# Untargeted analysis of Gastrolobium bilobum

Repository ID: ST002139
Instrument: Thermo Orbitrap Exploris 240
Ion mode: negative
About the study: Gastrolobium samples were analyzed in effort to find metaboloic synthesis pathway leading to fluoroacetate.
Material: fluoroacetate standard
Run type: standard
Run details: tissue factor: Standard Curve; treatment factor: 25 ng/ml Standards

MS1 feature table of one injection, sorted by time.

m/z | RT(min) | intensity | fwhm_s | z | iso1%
100.905 | 2.80 | 6.4e4 | 1 | - | -
192.890 | 2.80 | 3.2e4 | 1 | - | -
271.166 | 2.80 | 3.0e4 | 1 | - | -
210.898 | 2.80 | 2.7e4 | 1 | - | -
349.867 | 2.80 | 2.7e4 | 2 | - | -
160.893 | 2.80 | 2.4e4 | 1 | - | -
184.890 | 2.80 | 3.4e4 | 3 | - | -
126.905 | 2.80 | 4.3e4 | 5 | - | -
110.934 | 2.80 | 3.7e4 | 7 | - | -
192.933 | 2.80 | 3.4e4 | 3 | - | -
136.872 | 2.80 | 3.3e4 | 3 | - | -
212.882 | 2.81 | 4.0e4 | 2 | - | -
206.966 | 2.81 | 3.3e4 | 4 | - | -
524.849 | 2.81 | 2.7e4 | 4 | - | -
172.830 | 2.81 | 2.7e4 | 1 | - | -
168.836 | 2.81 | 2.5e4 | 6 | - | -
187.942 | 2.82 | 2.5e4 | 1 | - | -
192.890 | 2.82 | 2.4e4 | 1 | - | -
218.965 | 2.82 | 2.8e4 | 2 | - | -
82.029 | 2.82 | 3.0e4 | 1 | - | -
234.832 | 2.82 | 2.4e4 | 2 | - | -
100.905 | 2.83 | 6.2e4 | 1 | - | -
378.918 | 2.83 | 4.0e4 | 11 | - | -
206.979 | 2.83 | 3.4e4 | 1 | - | -
191.928 | 2.83 | 4.4e4 | 4 | - | -
134.875 | 2.83 | 3.0e4 | 2 | - | -
126.905 | 2.83 | 3.0e4 | 5 | - | -
145.039 | 2.83 | 2.7e4 | 1 | - | -
121.039 | 2.83 | 2.5e4 | 1 | - | -
467.819 | 2.83 | 2.4e4 | 1 | - | -
79.018 | 2.83 | 5.0e4 | 3 | - | -
135.043 | 2.83 | 4.7e4 | 1 | - | -
164.928 | 2.83 | 3.6e4 | 4 | - | -
236.759 | 2.83 | 2.6e4 | 3 | - | -
362.875 | 2.84 | 2.9e4 | 2 | - | -
68.996 | 2.84 | 7.0e4 | 1 | - | -
100.905 | 2.84 | 5.1e4 | 1 | - | -
318.980 | 2.84 | 4.4e4 | 3 | - | -
224.803 | 2.84 | 3.8e4 | 1 | - | -
324.908 | 2.84 | 2.7e4 | 1 | - | -
226.801 | 2.84 | 2.5e4 | 2 | - | -
508.805 | 2.85 | 2.8e4 | 2 | - | -
394.839 | 2.85 | 2.4e4 | 4 | - | -
177.092 | 2.85 | 3.2e4 | 2 | - | -
229.874 | 2.85 | 3.1e4 | 2 | - | -
68.996 | 2.85 | 6.5e4 | 1 | - | -
210.898 | 2.85 | 2.6e4 | 2 | - | -
100.905 | 2.86 | 7.2e4 | 2 | - | -
343.820 | 2.86 | 3.2e4 | 2 | - | -
231.955 | 2.86 | 2.7e4 | 1 | - | -
325.854 | 2.86 | 2.9e4 | 2 | - | -
256.921 | 2.86 | 2.8e4 | 5 | - | -
68.996 | 2.86 | 7.3e4 | 1 | - | -
150.983 | 2.86 | 2.9e4 | 1 | - | -
160.038 | 2.86 | 3.8e4 | 3 | - | -
68.002 | 2.87 | 9.1e4 | 4 | - | -
191.932 | 2.87 | 9.0e4 | 7 | - | -
157.872 | 2.87 | 3.0e4 | 3 | - | -
257.958 | 2.87 | 3.3e4 | 1 | - | -
134.047 | 2.87 | 3.3e4 | 11 | - | -
182.860 | 2.87 | 3.2e4 | 4 | - | -
486.766 | 2.87 | 4.2e4 | 1 | - | -
64.946 | 2.87 | 2.6e4 | 2 | - | -
247.960 | 2.87 | 3.1e4 | 2 | - | -
236.759 | 2.87 | 2.8e4 | 1 | - | -
218.965 | 2.87 | 2.7e4 | 2 | - | -
96.020 | 2.88 | 3.6e4 | 4 | - | -
68.996 | 2.88 | 8.4e4 | 2 | - | -
100.905 | 2.88 | 5.7e4 | 1 | - | -
327.832 | 2.88 | 3.3e4 | 1 | - | -
378.919 | 2.88 | 3.2e4 | 1 | - | -
349.867 | 2.88 | 2.7e4 | 4 | - | -
184.890 | 2.88 | 2.6e4 | 1 | - | -
362.875 | 2.88 | 2.4e4 | 2 | - | -
91.011 | 2.89 | 4.1e4 | 1 | - | -
256.964 | 2.89 | 2.9e4 | 1 | - | -
330.807 | 2.89 | 2.7e4 | 2 | - | -
187.942 | 2.89 | 2.6e4 | 1 | - | -
102.902 | 2.89 | 3.3e4 | 2 | - | -
155.897 | 2.89 | 3.9e4 | 1 | - | -
147.939 | 2.89 | 3.1e4 | 1 | - | -
337.876 | 2.89 | 2.6e4 | 3 | - | -
118.992 | 2.89 | 8.0e4 | 2 | - | -
166.994 | 2.90 | 6.8e4 | 2 | - | -
335.891 | 2.90 | 3.5e4 | 3 | - | -
145.931 | 2.90 | 3.0e4 | 1 | - | -
540.821 | 2.90 | 2.7e4 | 4 | - | -
178.957 | 2.90 | 2.4e4 | 1 | - | -
334.864 | 2.90 | 9.6e4 | 29 | - | -
524.848 | 2.90 | 2.5e4 | 1 | - | -
508.805 | 2.90 | 3.0e4 | 2 | - | -
182.860 | 2.90 | 2.5e4 | 1 | - | -
618.764 | 2.90 | 2.4e4 | 2 | - | -
227.058 | 2.91 | 6.0e4 | 8 | - | -
310.858 | 2.91 | 4.2e4 | 2 | - | -
308.864 | 2.91 | 1.1e5 | 13 | - | -
325.854 | 2.91 | 2.8e4 | 1 | - | -
227.061 | 2.91 | 5.6e4 | 5 | - | -
121.039 | 2.91 | 2.4e4 | 1 | - | -
324.908 | 2.92 | 4.3e4 | 2 | - | -
145.039 | 2.92 | 2.5e4 | 1 | - | -
188.933 | 2.92 | 1.7e5 | 36 | - | -
205.923 | 2.92 | 4.9e4 | 7 | - | -
203.075 | 2.92 | 3.1e4 | 2 | - | -
168.990 | 2.92 | 2.7e4 | 2 | - | -
179.981 | 2.92 | 6.2e4 | 6 | - | -
298.835 | 2.92 | 5.8e4 | 10 | - | -
184.950 | 2.92 | 6.4e4 | 7 | - | -
100.905 | 2.92 | 6.0e4 | 1 | - | -
79.018 | 2.92 | 3.2e4 | 1 | - | -
232.932 | 2.92 | 3.0e4 | 1 | - | -
316.801 | 2.93 | 9.3e4 | 11 | - | -
232.952 | 2.93 | 8.2e4 | 9 | - | -
120.032 | 2.93 | 2.1e5 | 1 | - | -
66.010 | 2.93 | 1.1e5 | 1 | - | -
80.002 | 2.93 | 5.7e4 | 2 | - | -
145.931 | 2.93 | 4.7e4 | 5 | - | -
96.020 | 2.93 | 3.9e4 | 2 | - | -
147.939 | 2.93 | 2.9e4 | 1 | - | -
68.996 | 2.93 | 8.8e4 | 2 | - | -
210.950 | 2.93 | 8.4e4 | 8 | - | -
136.984 | 2.93 | 6.8e4 | 5 | - | -
82.029 | 2.93 | 3.6e4 | 4 | - | -
257.955 | 2.93 | 8.2e4 | 8 | - | -
226.927 | 2.93 | 2.3e4 | 1 | - | -
384.846 | 2.94 | 4.5e4 | 13 | - | -
318.980 | 2.94 | 3.9e4 | 2 | - | -
216.877 | 2.94 | 3.8e4 | 10 | - | -
187.889 | 2.94 | 2.9e4 | 1 | - | -
306.938 | 2.94 | 1.8e5 | 10 | - | -
258.951 | 2.94 | 1.3e5 | 6 | - | -
134.988 | 2.94 | 4.6e4 | 4 | - | -
202.961 | 2.94 | 3.7e4 | 8 | - | -
212.896 | 2.94 | 2.8e4 | 2 | - | -
96.970 | 2.94 | 7.6e4 | 9 | - | -
144.943 | 2.94 | 7.3e4 | 9 | - | -
325.854 | 2.94 | 2.4e4 | 1 | - | -
184.890 | 2.94 | 2.3e4 | 2 | - | -
353.849 | 2.94 | 1.2e5 | 11 | - | -
328.827 | 2.94 | 1.1e5 | 10 | - | -
232.960 | 2.94 | 4.0e4 | 7 | - | -
297.827 | 2.95 | 3.8e4 | 3 | - | -
208.977 | 2.95 | 5.8e4 | 6 | - | -
187.942 | 2.95 | 3.1e4 | 4 | - | -
227.053 | 2.95 | 5.0e4 | 3 | - | -
191.928 | 2.95 | 3.3e4 | 4 | - | -
228.960 | 2.95 | 2.5e5 | 9 | - | -
482.789 | 2.95 | 8.1e4 | 13 | - | -
168.875 | 2.95 | 3.5e4 | 4 | - | -
324.908 | 2.95 | 3.4e4 | 2 | - | -
100.905 | 2.96 | 7.2e4 | 3 | - | -
160.038 | 2.96 | 3.6e4 | 5 | - | -
187.889 | 2.96 | 3.3e4 | 1 | - | -
199.007 | 2.96 | 2.9e4 | 2 | - | -
204.957 | 2.96 | 1.9e5 | 9 | - | -
102.949 | 2.96 | 1.7e5 | 36 | - | -
182.999 | 2.96 | 8.7e4 | 9 | - | -
159.887 | 2.96 | 7.4e4 | 14 | - | -
324.835 | 2.96 | 4.6e4 | 13 | - | -
258.959 | 2.96 | 4.4e4 | 13 | - | -
343.820 | 2.96 | 4.2e4 | 7 | - | -
235.926 | 2.96 | 2.4e5 | 10 | - | -
307.856 | 2.96 | 1.1e5 | 11 | - | -
128.975 | 2.96 | 8.3e4 | 4 | - | -
231.955 | 2.96 | 6.6e4 | 4 | - | -
155.897 | 2.96 | 4.5e4 | 11 | - | -
150.983 | 2.96 | 4.3e4 | 6 | - | -
338.860 | 2.96 | 4.2e4 | 4 | - | -
554.720 | 2.96 | 3.1e4 | 1 | - | -
327.832 | 2.96 | 3.0e4 | 2 | - | -
163.929 | 2.97 | 1.1e5 | 18 | - | -
68.996 | 2.97 | 8.5e4 | 1 | - | -
207.931 | 2.97 | 7.0e4 | 8 | - | -
203.074 | 2.97 | 3.7e4 | 5 | - | -
233.931 | 2.97 | 2.6e4 | 1 | - | -
181.977 | 2.97 | 1.2e5 | 7 | - | -
195.895 | 2.97 | 5.7e4 | 4 | - | -
192.933 | 2.97 | 4.1e4 | 1 | - | -
229.874 | 2.97 | 3.8e4 | 5 | - | -
102.902 | 2.97 | 3.5e4 | 4 | - | -
285.909 | 2.97 | 8.6e4 | 5 | - | -
476.776 | 2.97 | 8.0e4 | 11 | - | -
318.798 | 2.97 | 6.6e4 | 2 | - | -
112.999 | 2.98 | 4.4e4 | 7 | - | -
227.894 | 2.98 | 3.5e4 | 3 | - | -
232.932 | 2.98 | 3.4e4 | 1 | - | -
110.934 | 2.98 | 2.6e4 | 3 | - | -
79.018 | 2.98 | 4.9e4 | 1 | - | -
275.880 | 2.98 | 4.8e4 | 7 | - | -
224.909 | 2.98 | 1.9e5 | 11 | - | -
204.085 | 2.98 | 7.7e4 | 1 | - | -
239.903 | 2.98 | 4.6e4 | 3 | - | -
168.989 | 2.98 | 2.8e4 | 1 | - | -
316.874 | 2.98 | 2.5e4 | 3 | - | -
199.887 | 2.98 | 2.0e5 | 35 | - | -
96.020 | 2.98 | 3.8e4 | 3 | - | -
366.985 | 2.98 | 2.4e4 | 1 | - | -
280.938 | 2.98 | 8.3e4 | 10 | - | -
236.759 | 2.98 | 3.4e4 | 4 | - | -
342.825 | 2.98 | 3.2e4 | 1 | - | -
349.867 | 2.98 | 3.1e4 | 3 | - | -
265.851 | 2.98 | 2.5e4 | 1 | - | -
225.897 | 2.99 | 7.5e4 | 7 | - | -
100.905 | 2.99 | 5.2e4 | 1 | - | -
170.833 | 2.99 | 4.9e4 | 16 | - | -
68.996 | 2.99 | 9.8e4 | 1 | - | -
184.993 | 2.99 | 8.4e4 | 12 | - | -
224.803 | 2.99 | 7.5e4 | 3 | - | -
372.901 | 2.99 | 3.0e4 | 1 | - | -
335.891 | 2.99 | 3.0e4 | 1 | - | -
230.998 | 2.99 | 6.9e4 | 14 | - | -
210.884 | 2.99 | 5.8e4 | 10 | - | -
178.957 | 2.99 | 4.7e4 | 12 | - | -
254.939 | 2.99 | 3.8e4 | 7 | - | -
191.855 | 2.99 | 5.5e4 | 1 | - | -
256.964 | 3.00 | 4.4e4 | 1 | - | -
508.805 | 3.00 | 3.0e4 | 1 | - | -
168.836 | 3.00 | 2.4e4 | 1 | - | -
75.009 | 3.00 | 1.5e5 | 37 | - | -
178.949 | 3.00 | 3.0e4 | 1 | - | -
100.905 | 3.01 | 5.6e4 | 2 | - | -
134.047 | 3.01 | 4.2e4 | 4 | - | -
102.902 | 3.01 | 3.8e4 | 3 | - | -
486.766 | 3.01 | 3.7e4 | 4 | - | -
203.076 | 3.01 | 2.7e4 | 1 | - | -
214.880 | 3.01 | 1.1e5 | 10 | - | -
554.718 | 3.01 | 4.3e4 | 1 | - | -
190.888 | 3.01 | 3.5e4 | 3 | - | -
121.039 | 3.01 | 2.9e4 | 2 | - | -
114.990 | 3.01 | 2.5e4 | 1 | - | -
189.858 | 3.02 | 2.3e5 | 12 | - | -
410.812 | 3.02 | 2.8e4 | 2 | - | -
228.979 | 3.02 | 4.2e4 | 2 | - | -
362.875 | 3.02 | 3.2e4 | 1 | - | -
212.882 | 3.02 | 5.2e4 | 6 | - | -
168.876 | 3.02 | 3.9e4 | 5 | - | -
145.039 | 3.02 | 3.2e4 | 1 | - | -
256.964 | 3.02 | 3.3e4 | 1 | - | -
318.798 | 3.03 | 5.0e4 | 3 | - | -
205.923 | 3.03 | 2.8e4 | 2 | - | -
196.894 | 3.03 | 6.6e4 | 6 | - | -
100.905 | 3.03 | 4.9e4 | 1 | - | -
206.966 | 3.03 | 3.5e4 | 2 | - | -
404.846 | 3.03 | 1.6e5 | 14 | - | -
168.989 | 3.03 | 3.9e4 | 3 | - | -
210.898 | 3.03 | 3.4e4 | 2 | - | -
342.825 | 3.03 | 3.4e4 | 2 | - | -
378.810 | 3.03 | 3.3e4 | 4 | - | -
462.827 | 3.03 | 2.6e4 | 1 | - | -
68.996 | 3.04 | 1.1e5 | 2 | - | -
147.019 | 3.04 | 4.2e4 | 2 | - | -
256.921 | 3.04 | 3.7e4 | 2 | - | -
338.860 | 3.04 | 3.0e4 | 4 | - | -
79.018 | 3.04 | 2.9e4 | 1 | - | -
259.919 | 3.04 | 2.9e4 | 4 | - | -
163.025 | 3.04 | 7.0e4 | 15 | - | -
161.046 | 3.04 | 4.7e4 | 10 | - | -
146.962 | 3.04 | 2.7e4 | 2 | - | -
126.881 | 3.05 | 1.5e5 | 14 | - | -
271.166 | 3.05 | 4.1e4 | 3 | - | -
203.074 | 3.05 | 3.6e4 | 2 | - | -
168.836 | 3.05 | 2.9e4 | 2 | - | -
250.884 | 3.05 | 2.8e4 | 2 | - | -
68.002 | 3.05 | 1.4e5 | 2 | - | -
226.801 | 3.05 | 4.6e4 | 6 | - | -
144.894 | 3.05 | 3.3e4 | 3 | - | -
87.009 | 3.05 | 1.3e5 | 29 | - | -
227.054 | 3.06 | 7.1e4 | 2 | - | -
346.978 | 3.06 | 6.2e4 | 10 | - | -
343.894 | 3.06 | 3.4e4 | 1 | - | -
232.932 | 3.06 | 2.6e4 | 1 | - | -
342.825 | 3.06 | 3.9e4 | 2 | - | -
163.986 | 3.06 | 3.5e4 | 1 | - | -
185.866 | 3.06 | 3.2e4 | 3 | - | -
362.875 | 3.06 | 2.8e4 | 1 | - | -
175.960 | 3.06 | 2.7e4 | 3 | - | -
210.950 | 3.06 | 2.9e4 | 1 | - | -
340.836 | 3.06 | 1.0e5 | 10 | - | -
410.812 | 3.06 | 4.3e4 | 2 | - | -
324.908 | 3.06 | 4.1e4 | 1 | - | -
79.018 | 3.06 | 3.2e4 | 2 | - | -
478.800 | 3.07 | 2.6e4 | 1 | - | -
199.007 | 3.07 | 2.8e4 | 2 | - | -
203.075 | 3.07 | 2.9e4 | 1 | - | -
227.060 | 3.08 | 6.0e4 | 5 | - | -
182.999 | 3.08 | 8.8e4 | 2 | - | -
310.858 | 3.08 | 3.5e4 | 3 | - | -
250.884 | 3.09 | 2.3e4 | 1 | - | -
168.989 | 3.09 | 3.3e4 | 5 | - | -
554.752 | 3.09 | 2.9e4 | 2 | - | -
473.836 | 3.09 | 3.3e4 | 2 | - | -
168.875 | 3.09 | 3.3e4 | 2 | - | -
376.812 | 3.10 | 7.6e4 | 13 | - | -
180.862 | 3.10 | 3.1e4 | 2 | - | -
163.986 | 3.10 | 3.0e4 | 1 | - | -
408.823 | 3.10 | 1.3e5 | 13 | - | -
190.888 | 3.10 | 3.3e4 | 2 | - | -
199.007 | 3.10 | 3.0e4 | 3 | - | -
271.166 | 3.10 | 3.4e4 | 2 | - | -
190.924 | 3.10 | 2.7e4 | 1 | - | -
178.815 | 3.10 | 2.4e4 | 2 | - | -
212.882 | 3.10 | 2.9e4 | 1 | - | -
114.990 | 3.11 | 3.4e4 | 1 | - | -
472.833 | 3.11 | 1.7e5 | 17 | - | -
182.980 | 3.11 | 6.6e4 | 1 | - | -
318.871 | 3.11 | 3.3e4 | 1 | - | -
121.039 | 3.11 | 2.6e4 | 3 | - | -
524.848 | 3.12 | 4.5e4 | 5 | - | -
330.807 | 3.12 | 4.2e4 | 8 | - | -
311.169 | 3.12 | 3.2e4 | 1 | - | -
100.905 | 3.12 | 4.0e4 | 3 | - | -
226.928 | 3.12 | 2.3e4 | 1 | - | -
134.035 | 3.12 | 2.7e4 | 1 | - | -
534.804 | 3.12 | 3.8e4 | 2 | - | -
259.919 | 3.12 | 3.1e4 | 2 | - | -
114.990 | 3.12 | 2.5e4 | 2 | - | -
395.894 | 3.12 | 2.3e4 | 1 | - | -
227.054 | 3.13 | 5.8e4 | 3 | - | -
264.882 | 3.13 | 5.8e4 | 15 | - | -
203.074 | 3.13 | 3.2e4 | 3 | - | -
164.928 | 3.13 | 3.0e4 | 4 | - | -
240.871 | 3.13 | 3.0e4 | 1 | - | -
191.855 | 3.13 | 2.6e4 | 1 | - | -
118.016 | 3.13 | 2.4e4 | 1 | - | -
112.015 | 3.13 | 2.9e4 | 2 | - | -
236.759 | 3.13 | 2.3e4 | 2 | - | -
190.843 | 3.13 | 2.3e4 | 1 | - | -
342.878 | 3.13 | 2.9e4 | 2 | - | -
79.018 | 3.14 | 3.8e4 | 6 | - | -
182.999 | 3.14 | 8.0e4 | 3 | - | -
462.805 | 3.14 | 4.6e4 | 7 | - | -
473.836 | 3.14 | 3.0e4 | 1 | - | -
410.813 | 3.15 | 2.7e4 | 3 | - | -
271.166 | 3.15 | 2.6e4 | 3 | - | -
178.904 | 3.15 | 2.5e4 | 2 | - | -
84.991 | 3.15 | 2.4e4 | 1 | - | -
540.821 | 3.15 | 8.0e4 | 8 | - | -
132.871 | 3.15 | 3.3e4 | 2 | - | -
168.876 | 3.15 | 2.5e4 | 2 | - | -
378.845 | 3.15 | 2.3e4 | 2 | - | -
310.931 | 3.15 | 1.0e5 | 14 | - | -
122.024 | 3.15 | 2.4e4 | 1 | - | -
388.840 | 3.15 | 2.4e4 | 3 | - | -
470.838 | 3.16 | 4.0e4 | 2 | - | -
203.074 | 3.16 | 3.0e4 | 2 | - | -
190.843 | 3.16 | 2.8e4 | 1 | - | -
68.996 | 3.16 | 1.0e5 | 3 | - | -
210.984 | 3.16 | 5.9e4 | 2 | - | -
395.893 | 3.16 | 3.4e4 | 1 | - | -
308.864 | 3.16 | 2.5e4 | 1 | - | -
250.884 | 3.16 | 3.3e4 | 5 | - | -
489.824 | 3.16 | 3.1e4 | 1 | - | -
120.032 | 3.17 | 1.8e5 | 2 | - | -
199.007 | 3.17 | 3.9e4 | 4 | - | -
100.905 | 3.17 | 3.8e4 | 4 | - | -
310.858 | 3.17 | 2.4e4 | 2 | - | -
121.039 | 3.17 | 3.3e4 | 3 | - | -
386.857 | 3.17 | 2.6e4 | 2 | - | -
417.854 | 3.17 | 2.6e4 | 2 | - | -
335.891 | 3.17 | 2.5e4 | 1 | - | -
164.928 | 3.17 | 2.4e4 | 1 | - | -
117.020 | 3.18 | 2.6e4 | 1 | - | -
187.942 | 3.18 | 2.5e4 | 1 | - | -
342.877 | 3.18 | 4.6e4 | 7 | - | -
473.836 | 3.18 | 3.1e4 | 3 | - | -
410.865 | 3.18 | 4.0e4 | 13 | - | -
514.821 | 3.18 | 3.2e4 | 3 | - | -
163.986 | 3.18 | 3.0e4 | 3 | - | -
203.075 | 3.18 | 2.9e4 | 1 | - | -
112.999 | 3.18 | 3.6e4 | 15 | - | -
135.042 | 3.19 | 3.9e4 | 4 | - | -
112.980 | 3.19 | 2.9e4 | 1 | - | -
118.016 | 3.19 | 2.8e4 | 3 | - | -
170.833 | 3.19 | 2.5e4 | 1 | - | -
178.904 | 3.19 | 2.6e4 | 2 | - | -
392.896 | 3.19 | 2.4e4 | 1 | - | -
332.870 | 3.19 | 6.0e4 | 9 | - | -
256.921 | 3.19 | 4.4e4 | 10 | - | -
96.020 | 3.19 | 3.6e4 | 1 | - | -
226.966 | 3.19 | 3.2e4 | 9 | - | -
173.926 | 3.19 | 2.3e4 | 2 | - | -
68.996 | 3.20 | 9.1e4 | 2 | - | -
395.894 | 3.20 | 3.6e4 | 4 | - | -
192.928 | 3.20 | 3.7e4 | 4 | - | -
57.976 | 3.20 | 2.8e4 | 1 | - | -
82.028 | 3.20 | 3.3e4 | 1 | - | -
163.929 | 3.20 | 3.2e4 | 1 | - | -
68.996 | 3.21 | 9.1e4 | 1 | - | -
182.978 | 3.21 | 7.1e4 | 9 | - | -
203.074 | 3.21 | 3.2e4 | 2 | - | -
203.075 | 3.21 | 2.4e4 | 2 | - | -
160.038 | 3.21 | 4.1e4 | 3 | - | -
470.838 | 3.21 | 2.7e4 | 2 | - | -
238.870 | 3.21 | 3.2e4 | 3 | - | -
396.894 | 3.21 | 3.0e4 | 2 | - | -
112.015 | 3.21 | 2.9e4 | 2 | - | -
265.951 | 3.22 | 3.1e4 | 2 | - | -
392.895 | 3.22 | 3.0e4 | 1 | - | -
227.057 | 3.22 | 5.6e4 | 1 | - | -
474.835 | 3.22 | 3.5e4 | 2 | - | -
